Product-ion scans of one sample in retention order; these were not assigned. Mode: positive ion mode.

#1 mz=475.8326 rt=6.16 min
- major [>20%]: 89.065 133.094 147.089 177.123 191.118 305.174 349.204 393.232 437.262 451.256
- minor [<20%]: 80.060 87.049 102.074 121.072 124.088 144.086 149.104 173.106 199.106 233.083 259.221 261.146 277.112 394.239 407.227 421.246 438.265 465.275

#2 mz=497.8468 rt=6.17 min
- major [>20%]: 89.065 133.094 147.089 177.123 191.118 305.175 349.203 393.233 437.261 481.290 495.286
- minor [<20%]: 87.050 102.074 124.088 144.086 155.108 166.100 173.107 221.151 259.221 261.147 277.113 407.228 438.264 451.257 465.272 482.296 496.289

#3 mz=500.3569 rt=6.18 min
- major [>20%]: 89.067 102.075 133.096 147.091 177.125 191.121 305.180 349.211 393.240 437.269 481.297 495.293 497.323 497.825
- minor [<20%]: 87.051 124.090 144.088 166.103 173.109 199.109 233.087 259.224 261.151 438.273 451.264 465.282 482.300 498.327

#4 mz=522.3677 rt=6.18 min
- major [>20%]: 89.066 133.096 144.088 147.092 177.126 349.209 393.239 437.268 481.298 495.294 519.338 519.839
- minor [<20%]: 87.051 102.075 124.090 166.103 173.110 184.087 191.121 221.155 259.225 305.179 407.234 438.272 451.263 482.300 496.297 520.341

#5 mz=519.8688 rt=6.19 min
- major [>20%]: 89.067 133.096 147.091 177.125 184.087 349.209 393.239 437.269 481.298
- minor [<20%]: 80.061 87.051 102.075 124.090 144.088 155.110 166.102 173.109 191.121 199.110 221.155 259.225 261.152 305.180 438.272 451.264 482.301 495.295 517.336

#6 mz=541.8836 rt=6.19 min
- major [>20%]: 89.067 133.096 144.088 147.092 177.125 393.238 437.269 481.298 525.327 539.323
- minor [<20%]: 80.061 87.051 102.075 124.090 134.099 155.111 166.103 173.109 188.117 191.121 221.155 259.226 305.180 349.209 451.263 482.301 495.294 526.332

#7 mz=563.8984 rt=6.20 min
- major [>20%]: 89.067 133.096 144.087 147.091 177.126 437.269 481.297 525.328
- minor [<20%]: 87.051 102.075 124.090 131.080 134.099 146.105 155.111 166.102 188.118 191.121 221.154 259.224 349.210 393.238 451.265 482.301 495.294 526.330 539.323 561.366

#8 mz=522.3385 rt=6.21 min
- major [>20%]: 184.083 522.335
- minor [<20%]: 87.049 89.064 102.073 125.007 133.093 144.085 147.088 166.099 177.122 185.084 191.118 221.150 259.219 261.143 305.173 349.201 393.230 407.225 437.259 451.253 481.287 482.288 495.281 519.326 519.827 520.327

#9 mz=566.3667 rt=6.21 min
- major [>20%]: 566.364
- minor [<20%]: 87.048 89.065 102.073 124.088 133.093 144.085 147.088 166.099 177.121 188.112 221.150 259.218 294.219 305.174 349.200 393.230 437.258 451.255 481.286 482.287 495.285 525.317 526.320 539.311 563.355 563.857 564.356

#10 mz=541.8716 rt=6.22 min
- major [>20%]: 89.064 90.060 133.093 144.085 147.088 166.098 177.122 272.236 349.201 393.233 437.259 481.287 525.315 539.308
- minor [<20%]: 102.073 124.086 173.104 183.185 188.113 191.118 221.151 243.133 273.237 305.172 451.256 482.292 495.280 526.318

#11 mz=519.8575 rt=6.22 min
- major [>20%]: 89.065 133.093 144.084 147.087 177.121 184.083 349.200 437.258 481.285 495.285
- minor [<20%]: 102.072 134.097 166.100 173.105 185.085 191.115 221.151 243.134 259.220 261.144 305.171 393.231 407.225 451.254 465.270 482.295 517.328 517.660

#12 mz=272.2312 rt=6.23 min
- major [>20%]: 90.058 95.089
- minor [<20%]: 67.057 71.088 81.073 85.105 91.061 96.092 109.105 123.120 183.181

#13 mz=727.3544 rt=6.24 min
- major [>20%]: 727.354
- minor [<20%]: 89.062 133.091 165.097 177.118 233.198 277.225 607.401 625.413 626.415 627.417 628.419

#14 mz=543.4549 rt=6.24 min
- major [>20%]: 90.058 272.231
- minor [<20%]: 91.061 95.089 109.105 183.181 254.220 273.235

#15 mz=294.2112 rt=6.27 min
- major [>20%]: 294.211
- minor [<20%]: 96.999 97.995 112.040 128.006 142.994 223.142 223.173 224.146 225.156 242.158 266.185 267.188 270.177 276.199 284.199 285.200

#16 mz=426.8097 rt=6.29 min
- major [>20%]: 90.056 266.184 284.194 302.205 310.173 328.184
- minor [<20%]: 91.059 109.102 183.178 223.140 224.145 225.154 241.150 242.157 243.169 259.164 264.167 267.187 272.226 285.196 296.158 303.208 311.177 314.169 329.187 337.221 346.194 399.220

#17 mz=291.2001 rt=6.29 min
- major [>20%]: 223.143 266.184 284.194
- minor [<20%]: 81.998 90.054 112.038 128.004 142.993 146.014 217.058 221.121 225.156 235.063 239.137 241.152 243.168 254.183 254.216 259.165 264.166 266.145 267.186 268.183 270.175 276.200 282.179 283.145 285.197

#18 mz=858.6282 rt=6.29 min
- major [>20%]: 316.191
- minor [<20%]: 317.194 757.482 758.486 759.488

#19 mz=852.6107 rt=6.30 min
- major [>20%]: 316.191 581.393 582.396 757.482 758.486
- minor [<20%]: 133.088 272.227 277.221 310.174 311.131 311.180 328.185 329.187 399.224 493.413 537.404 583.399 752.526 753.532 759.488

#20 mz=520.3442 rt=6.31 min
- major [>20%]: 104.108 184.075
- minor [<20%]: 86.097 125.001 185.078 337.278 502.333 520.343

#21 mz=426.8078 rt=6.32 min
- major [>20%]: 90.056 266.182 284.192 302.203 310.172 328.182
- minor [<20%]: 95.088 109.101 121.064 223.137 225.149 241.148 243.166 259.160 264.171 267.184 268.187 272.224 285.193 286.196 288.190 303.208 311.174 313.184 329.187 355.228 373.235 399.221

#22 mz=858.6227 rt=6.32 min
- major [>20%]: 316.189
- minor [<20%]: 317.193 757.479 758.481 759.483

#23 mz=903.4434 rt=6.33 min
- major [>20%]: 903.443
- minor [<20%]: 89.061 133.087 147.083 175.097 177.111 221.140 233.191 277.218 278.222 294.206 316.187 321.245 609.385 610.390 801.506 802.508 803.509 804.515 823.552 824.547

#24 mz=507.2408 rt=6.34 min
- major [>20%]: 456.270 456.771 507.240
- minor [<20%]: 233.073 266.180 316.188 337.276 451.179 457.272 458.142 491.301 504.230 504.729 505.233

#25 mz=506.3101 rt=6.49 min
- major [>20%]: 195.002 506.309
- minor [<20%]: 155.055 171.059 313.275 456.270 491.298 504.332

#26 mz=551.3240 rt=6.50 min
- major [>20%]: 551.323
- minor [<20%]: 277.215 535.328 536.327

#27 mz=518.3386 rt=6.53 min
- major [>20%]: 104.111 133.091 146.987 233.197 277.225 313.285 459.263 460.265
- minor [<20%]: 86.100 89.064 121.069 144.083 147.084 149.100 165.096 177.119 234.201 278.230 331.185 363.189 407.221 451.241 495.269 515.310 515.989 518.337

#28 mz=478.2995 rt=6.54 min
- major [>20%]: 478.298
- minor [<20%]: 89.063 93.073 102.071 121.068 133.091 144.082 147.085 155.075 165.096 166.097 177.119 200.106 233.198 277.225 278.229 308.307 331.183 339.300 363.188 407.218 408.223 451.247 452.248 475.290 475.791 476.294

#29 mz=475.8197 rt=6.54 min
- major [>20%]: 89.063 121.069 133.090 147.086 165.097 177.119 233.198 277.225 363.189 407.218 451.246 452.249
- minor [<20%]: 93.073 102.071 122.072 135.085 144.081 149.100 166.099 234.201 243.128 331.183 339.300 419.246

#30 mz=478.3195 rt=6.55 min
- major [>20%]: 121.074 133.096 475.309 475.810 478.318
- minor [<20%]: 73.034 80.060 87.051 89.067 91.062 93.077 102.075 103.062 122.077 124.090 147.091 149.106 165.103 166.105 177.125 233.207 234.211 277.236 339.315 363.206 407.234 451.264 476.311

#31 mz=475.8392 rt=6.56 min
- major [>20%]: 89.067 121.074 133.096 165.103 233.207
- minor [<20%]: 73.034 80.061 87.051 91.061 93.077 102.075 103.062 119.058 119.094 122.077 124.090 135.091 146.104 147.091 149.107 150.079 163.124 177.126 233.087 234.211 277.237 407.235 453.293

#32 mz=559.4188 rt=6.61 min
- major [>20%]: 89.066 121.072 133.094 147.090 165.101 233.205 277.234
- minor [<20%]: 87.050 93.076 119.057 122.076 134.098 135.090 148.094 149.106 159.127 163.122 166.105 167.116 177.124 191.119 209.130 221.152 234.208 259.222 278.237 321.263 447.286

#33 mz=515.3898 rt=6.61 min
- major [>20%]: 89.066 121.072 133.094 147.090 165.101 233.205 277.234
- minor [<20%]: 87.050 93.076 119.057 119.093 122.076 134.098 135.089 135.125 148.093 149.105 150.077 159.127 163.122 166.105 177.125 191.119 209.130 234.208 259.222 278.237 403.258

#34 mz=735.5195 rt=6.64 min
- major [>20%]: 89.064 121.070 133.092 147.087 165.098 177.120 233.200 277.228 278.232
- minor [<20%]: 87.048 131.076 134.095 149.103 163.119 167.114 175.105 178.124 191.115 193.130 209.126 211.142 221.148 234.204 259.217 275.248 303.245 321.257 735.519

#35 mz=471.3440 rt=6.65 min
- major [>20%]: 89.062 121.068 133.090 147.084 165.095 233.196 277.224
- minor [<20%]: 91.057 93.073 103.058 118.080 119.052 119.088 122.072 134.092 135.084 135.121 148.088 149.100 150.072 159.121 163.116 166.099 177.121 209.123 234.200 278.227 359.216

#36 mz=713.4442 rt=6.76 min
- major [>20%]: 713.444

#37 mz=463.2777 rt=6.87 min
- major [>20%]: 397.241 398.243 415.253 421.265 433.262 463.277
- minor [<20%]: 121.065 126.066 135.119 147.081 199.093 416.261 434.263 435.269 451.271 452.273 460.265 461.283

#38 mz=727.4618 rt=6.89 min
- major [>20%]: 727.460
- minor [<20%]: 725.441

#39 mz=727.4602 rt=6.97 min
- major [>20%]: 727.460

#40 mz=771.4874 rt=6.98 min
- major [>20%]: 771.486
- minor [<20%]: 397.270

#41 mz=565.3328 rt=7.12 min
- major [>20%]: 565.334
- minor [<20%]: 513.265 563.360

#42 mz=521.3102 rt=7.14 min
- major [>20%]: 521.307
- minor [<20%]: 135.118 184.074 199.096 341.306 345.244 444.298 519.330

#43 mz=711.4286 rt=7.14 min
- major [>20%]: 711.430
- minor [<20%]: 277.216

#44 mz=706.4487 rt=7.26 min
- major [>20%]: 706.448
- minor [<20%]: 89.061 133.085 168.080 177.111 581.366 703.369 704.380 704.420

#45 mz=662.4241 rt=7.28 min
- major [>20%]: 662.423
- minor [<20%]: 128.955 168.079 234.201 277.215 419.259 537.346 659.343 660.338 660.409

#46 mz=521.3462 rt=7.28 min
- major [>20%]: 519.333 521.345
- minor [<20%]: 104.108 184.075 481.360 519.835

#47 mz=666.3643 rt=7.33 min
- major [>20%]: 666.366
- minor [<20%]: 121.066 128.955 133.087 165.091 277.209 339.289 607.380 663.428 664.425

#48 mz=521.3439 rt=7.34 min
- major [>20%]: 521.346
- minor [<20%]: 111.041 184.074 519.332

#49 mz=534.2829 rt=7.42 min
- major [>20%]: 534.287
- minor [<20%]: 121.065 299.209 475.308 531.374 532.383

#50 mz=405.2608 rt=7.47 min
- major [>20%]: 151.075 405.262

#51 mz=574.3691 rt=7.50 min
- major [>20%]: 449.287 574.373
- minor [<20%]: 121.066 133.085 165.092 233.190 277.218 313.281 323.191 344.220 450.291

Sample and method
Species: Homo sapiens
Mass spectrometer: maXis
Preparation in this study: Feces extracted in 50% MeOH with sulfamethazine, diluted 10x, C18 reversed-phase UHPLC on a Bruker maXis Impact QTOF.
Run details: material: feces; extract: 50% methanol; treatment: with buffer; clinical group: HIV infection with opioid and methamphetamine addiction; method: C18 RP-UHPLC, Bruker maXis Impact
Title: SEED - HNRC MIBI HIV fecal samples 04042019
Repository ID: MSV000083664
